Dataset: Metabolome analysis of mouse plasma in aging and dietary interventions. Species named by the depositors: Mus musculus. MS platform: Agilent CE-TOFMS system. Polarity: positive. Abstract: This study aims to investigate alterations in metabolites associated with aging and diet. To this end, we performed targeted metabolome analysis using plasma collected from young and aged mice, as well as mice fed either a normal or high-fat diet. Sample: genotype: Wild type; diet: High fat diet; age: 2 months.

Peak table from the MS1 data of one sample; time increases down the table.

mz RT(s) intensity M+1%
65.986 2398 8.9e3 -
84.962 2398 3.0e3 -
68.997 2399 5.2e3 -
67.026 2399 3.3e3 -
297.239 2400 2.9e3 -
67.418 2400 2.5e3 -
153.035 2401 6.7e3 -
66.559 2401 5.0e3 -
67.285 2403 2.8e3 -
161.059 2403 2.2e3 -
107.069 2403 3.9e3 -
267.235 2405 2.6e3 -
64.923 2405 2.2e3 -
66.587 2406 4.8e3 -
116.986 2406 4.1e3 -
67.167 2406 3.5e3 -
84.961 2406 2.4e3 -
66.282 2407 7.4e3 -
197.224 2407 2.3e3 -
66.277 2408 7.4e3 -
66.634 2408 4.3e3 -
64.975 2408 2.8e3 -
87.080 2408 2.5e3 -
377.330 2409 3.1e3 -
67.138 2410 4.5e3 -
233.006 2411 5.7e3 -
135.028 2411 2.8e3 -
313.016 2411 4.4e3 -
66.024 2412 8.9e3 -
66.437 2412 5.9e3 -
197.229 2412 2.5e3 -
66.230 2413 8.3e3 -
66.728 2413 4.0e3 -
66.493 2415 5.1e3 -
267.228 2415 2.3e3 -
66.376 2415 6.2e3 -
331.031 2415 3.7e3 -
162.990 2415 3.7e3 -
251.018 2415 3.0e3 -
93.019 2416 6.6e3 -
